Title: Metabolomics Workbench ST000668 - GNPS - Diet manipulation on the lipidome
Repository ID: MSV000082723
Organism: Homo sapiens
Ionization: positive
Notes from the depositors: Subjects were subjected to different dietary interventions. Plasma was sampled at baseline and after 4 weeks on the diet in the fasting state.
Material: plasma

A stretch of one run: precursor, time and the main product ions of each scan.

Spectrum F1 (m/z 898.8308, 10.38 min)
**Vs [over 50%]** 577.5157, 599.5012, 625.5165, 881.7556
**S [15 to 50%]** 575.5021, 601.5166
**M [4 to 15%]** 287.2373, 313.2733, 551.5010, 603.5326

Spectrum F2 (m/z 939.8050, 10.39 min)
**Vs [over 50%]** 577.5153, 910.7803, 939.8079
**S [15 to 50%]** 589.5140, 599.4984, 625.5135, 892.8436, 898.7770
**M [4 to 15%]** 59.0625, 601.5172

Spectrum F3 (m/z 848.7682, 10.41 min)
**Vs [over 50%]** 549.4809, 551.4966, 575.4965, 577.5112, 848.7596
**S [15 to 50%]** 603.5295
**M [4 to 15%]** 263.2355, 576.5063, 577.0646, 831.7375

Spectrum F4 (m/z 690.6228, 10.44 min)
**Vs [over 50%]** 369.3496, 370.3551, 371.3572
**M [4 to 15%]** 135.1160, 147.1167, 161.1316, 162.1336
**W [up to 4%]** 148.1170, 175.1497, 189.1653

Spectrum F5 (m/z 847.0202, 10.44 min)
**Vs [over 50%]** 369.3486, 370.3535, 371.3574
**S [15 to 50%]** 690.6047
**M [4 to 15%]** 161.1310, 549.4924, 551.5019, 573.4846, 575.5063, 577.5132

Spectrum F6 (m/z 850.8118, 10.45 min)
**Vs [over 50%]** 576.5043, 577.5088
**S [15 to 50%]** 550.4895, 551.4955, 552.5047, 553.5083, 575.5018, 578.5200, 579.5233
**M [4 to 15%]** 549.4855

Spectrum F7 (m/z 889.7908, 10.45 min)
**Vs [over 50%]** 575.5005, 577.5153, 601.5155
**S [15 to 50%]** 889.7928
**M [4 to 15%]** 265.2518, 603.5310
**W [up to 4%]** 263.2366, 551.5001, 573.4858, 857.7540

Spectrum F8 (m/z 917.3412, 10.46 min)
**Vs [over 50%]** 612.8823, 613.8892, 917.3403
**M [4 to 15%]** 575.5014, 577.5161, 601.5167, 611.8780, 614.8943, 889.7948
**W [up to 4%]** 914.4001

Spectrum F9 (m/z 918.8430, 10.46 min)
**Vs [over 50%]** 613.8882, 614.8931
**S [15 to 50%]** 612.8821, 918.8445
**M [4 to 15%]** 88.1131, 917.3416
**W [up to 4%]** 611.8762, 615.8976

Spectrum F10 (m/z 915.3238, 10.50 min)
**Vs [over 50%]** 915.3311
**S [15 to 50%]** 610.8718, 611.8782, 612.8839, 879.7381
**M [4 to 15%]** 613.8891
**W [up to 4%]** 609.8634

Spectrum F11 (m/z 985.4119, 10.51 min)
**Vs [over 50%]** 944.8607
**S [15 to 50%]** 958.8730
**M [4 to 15%]** 915.3266, 958.3743, 985.4057
**W [up to 4%]** 88.1128, 102.1280

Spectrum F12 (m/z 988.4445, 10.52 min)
**Vs [over 50%]** 944.8571
**S [15 to 50%]** 88.1127, 958.8762, 985.4092, 985.8922
**M [4 to 15%]** 915.3259, 958.3699
**W [up to 4%]** 958.7811

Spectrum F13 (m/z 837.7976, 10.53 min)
**Vs [over 50%]** 563.5013, 564.5052
**S [15 to 50%]** 537.4855, 538.4890, 549.4851, 551.5007, 577.5165, 578.5200
**M [4 to 15%]** 552.5045, 565.5168

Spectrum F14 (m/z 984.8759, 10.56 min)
**Vs [over 50%]** 950.8139, 970.8755
**S [15 to 50%]** 905.7506, 984.8903
**M [4 to 15%]** 102.1285, 603.5303, 605.5461, 651.5361, 933.7847
**W [up to 4%]** 649.5177

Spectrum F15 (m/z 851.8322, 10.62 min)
**Vs [over 50%]** 551.4973, 552.5003, 577.5117, 578.5161
**M [4 to 15%]** 549.4837, 550.4868, 579.5281, 580.5302
**W [up to 4%]** 834.7557, 849.0546

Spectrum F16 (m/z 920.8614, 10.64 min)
**Vs [over 50%]** 920.8558
**S [15 to 50%]** 88.1133, 577.5140, 891.8071
**M [4 to 15%]** 603.5292
**W [up to 4%]** 575.5003, 576.5038, 591.5272, 592.5332, 604.5314

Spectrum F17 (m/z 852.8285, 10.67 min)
**Vs [over 50%]** 578.5195, 579.5221
**S [15 to 50%]** 551.4988, 552.5043, 553.5072, 577.5161
**M [4 to 15%]** 369.3510
**W [up to 4%]** 550.4873, 580.5330, 581.5366

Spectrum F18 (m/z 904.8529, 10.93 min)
**Vs [over 50%]** 603.5310, 605.5457
**S [15 to 50%]** 631.5629
**M [4 to 15%]** 577.5162, 607.5614
**W [up to 4%]** 575.4999, 887.7994, 901.9252

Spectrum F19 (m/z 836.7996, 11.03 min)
**Vs [over 50%]** 369.3489, 563.5352, 836.7993
**S [15 to 50%]** 537.5195
**M [4 to 15%]** 551.4996, 565.5516, 577.5146, 642.6127, 819.7725
**W [up to 4%]** 591.5681

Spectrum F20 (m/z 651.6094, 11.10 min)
**Vs [over 50%]** 149.0237, 429.3713
**S [15 to 50%]** 165.0910, 167.0345, 209.0821, 279.1603, 369.3530, 391.2835, 651.6024
**M [4 to 15%]** 191.0697

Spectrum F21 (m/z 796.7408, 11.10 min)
**Vs [over 50%]** 429.3703, 523.4711, 796.7338
**S [15 to 50%]** 149.0231, 165.0904, 369.3499, 391.2822, 551.4973, 651.5983
**M [4 to 15%]** 363.3240

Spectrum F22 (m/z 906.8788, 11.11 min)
**Vs [over 50%]** 605.5485, 607.5637
**S [15 to 50%]** 577.5166, 633.5793
**M [4 to 15%]** 523.4695, 551.5014, 796.7344
**W [up to 4%]** 549.4837, 579.5316, 635.5911

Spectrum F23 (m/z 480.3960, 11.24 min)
**Vs [over 50%]** 478.3867
**M [4 to 15%]** 88.1133, 480.3944
**W [up to 4%]** 89.1160

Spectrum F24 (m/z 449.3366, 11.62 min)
**Vs [over 50%]** 59.0627, 149.0237, 219.0557, 279.0924
**S [15 to 50%]** 177.0421, 195.0169, 195.0530, 219.0887, 237.0630, 237.1006

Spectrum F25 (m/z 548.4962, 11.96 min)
**Vs [over 50%]** 149.0590, 419.3502, 475.4129, 548.5009
**S [15 to 50%]** 167.0691
**M [4 to 15%]** 163.1109, 451.3568, 468.3862, 531.4080, 531.4752

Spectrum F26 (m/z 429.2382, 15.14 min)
**Vs [over 50%]** 429.2396
**S [15 to 50%]** 383.3313
**M [4 to 15%]** 165.0904, 384.3258
**W [up to 4%]** 59.0633, 88.1099, 128.9549, 137.0962, 371.1577

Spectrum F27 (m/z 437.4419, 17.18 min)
**Vs [over 50%]** 149.0228, 392.2861
**S [15 to 50%]** 88.1124, 150.0271, 167.0332, 292.9836, 437.4430
**M [4 to 15%]** 209.0823, 335.0310, 391.2839

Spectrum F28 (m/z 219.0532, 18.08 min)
**Vs [over 50%]** 98.9752, 116.9849, 177.0420, 195.0168, 195.0543
**S [15 to 50%]** 56.9670, 134.9955, 159.0311, 177.0054
**M [4 to 15%]** 54.9880

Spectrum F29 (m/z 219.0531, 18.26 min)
**Vs [over 50%]** 98.9757, 116.9852, 177.0435, 195.0163, 195.0524
**S [15 to 50%]** 56.9668, 71.9532, 134.9944, 159.0295, 177.0049
